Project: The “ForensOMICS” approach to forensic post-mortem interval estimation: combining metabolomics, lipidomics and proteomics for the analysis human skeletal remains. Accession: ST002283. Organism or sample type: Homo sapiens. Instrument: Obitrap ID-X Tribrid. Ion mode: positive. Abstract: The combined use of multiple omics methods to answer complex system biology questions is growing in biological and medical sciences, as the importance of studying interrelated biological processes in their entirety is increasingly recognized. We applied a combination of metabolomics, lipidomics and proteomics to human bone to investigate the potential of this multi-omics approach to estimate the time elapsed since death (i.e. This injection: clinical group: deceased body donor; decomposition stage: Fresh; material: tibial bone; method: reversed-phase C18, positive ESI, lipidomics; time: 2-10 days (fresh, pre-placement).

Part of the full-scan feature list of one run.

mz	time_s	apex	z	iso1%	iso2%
538.345	732	6.4e5	-	-	-
548.728	733	2.1e6	-	-	-
505.891	733	2.0e6	-	-	-
513.889	733	1.6e6	2	45	-
508.326	733	9.1e5	-	-	-
933.830	733	8.9e5	-	-	-
469.361	733	8.8e5	-	-	-
461.364	733	8.5e5	-	-	-
519.711	733	8.4e5	-	-	-
553.725	733	1.3e6	-	-	-
597.751	733	9.6e5	-	-	-
509.699	733	9.2e5	3	72	-
581.702	733	7.8e5	-	-	-
881.697	733	6.6e5	-	-	-
794.722	734	2.1e6	1	67	-
612.426	734	9.2e5	-	-	-
651.790	734	8.2e5	-	-	-
641.777	734	7.6e5	-	-	-
823.074	734	7.0e5	-	-	-
891.739	735	1.8e6	1	63	24
951.817	735	9.4e5	-	-	-
665.796	735	7.7e5	-	-	-
599.380	735	7.2e5	-	-	-
564.071	735	5.8e5	-	-	-
505.390	735	2.7e6	-	-	-
592.754	735	2.0e6	-	-	-
534.052	735	1.8e6	-	-	-
607.095	735	1.7e6	-	-	-
666.466	735	7.1e5	-	-	-
549.062	736	1.0e6	-	-	-
646.970	736	1.0e6	-	-	-
627.436	736	8.3e5	-	-	-
950.815	736	1.6e6	-	-	-
524.709	736	9.2e5	-	-	-
504.367	736	6.2e5	-	-	-
548.393	737	2.3e6	-	-	-
563.403	737	1.9e6	3	68	-
929.755	737	1.9e6	1	73	-
519.377	737	1.5e6	-	-	-
478.975	737	6.6e5	-	-	-
506.393	737	6.5e5	-	-	-
510.367	737	6.3e5	-	-	-
596.712	737	6.3e5	-	-	-
535.902	738	2.1e6	-	-	-
680.806	738	6.8e5	-	-	-
912.800	738	6.6e5	1	86	-
708.511	738	6.1e5	-	-	-
523.336	738	6.1e5	-	-	-
553.020	738	5.8e5	-	-	-
567.027	738	8.2e5	-	-	-
919.714	739	5.7e5	-	-	-
572.432	740	2.0e6	-	-	-
504.702	740	6.9e5	-	-	-
621.770	741	1.7e6	-	-	-
539.049	741	1.3e6	3	102	-
537.676	741	1.1e6	3	74	-
895.714	742	7.6e5	-	-	-
593.088	743	1.3e6	-	-	-
775.483	743	1.9e6	2	60	-
797.999	743	1.3e6	-	-	-
909.622	743	1.2e6	-	-	-
753.973	743	1.2e6	-	-	-
841.522	743	8.5e5	-	-	-
789.612	743	7.4e5	-	-	-
1038.777	743	7.2e5	-	-	-
688.435	743	6.9e5	-	-	-
917.836	743	6.4e5	-	-	-
841.835	744	1.8e6	-	-	-
819.511	744	1.3e6	-	-	-
842.827	744	1.0e6	-	-	-
867.528	744	9.4e5	-	-	-
1082.806	744	8.2e5	-	-	-
849.058	744	6.8e5	-	-	-
577.366	744	6.0e5	-	-	-
549.488	745	2.4e6	1	46	-
945.651	745	1.5e6	-	-	-
731.959	745	1.8e6	-	-	-
863.534	745	8.4e5	-	-	-
575.503	746	2.1e6	1	43	-
921.708	746	1.7e6	1	33	-
577.518	746	1.3e6	1	36	-
869.698	746	8.4e5	-	-	-
645.496	746	5.8e5	-	-	-
603.534	746	7.9e5	-	-	-
946.152	747	1.6e6	-	-	-
856.734	747	8.0e5	-	-	-
853.788	747	7.2e5	-	-	-
845.088	747	6.8e5	-	-	-
882.751	747	7.8e5	-	-	-
867.537	748	1.7e6	-	-	-
882.128	748	1.6e6	-	-	-
841.833	748	1.2e6	-	-	-
601.519	748	1.1e6	-	-	-
868.520	748	9.9e5	-	-	-
842.024	748	9.1e5	-	-	-
754.473	748	7.8e5	-	-	-
908.480	748	6.4e5	-	-	-
1140.818	749	2.1e6	-	-	-
859.104	749	1.1e6	-	-	-
903.128	749	8.3e5	-	-	-
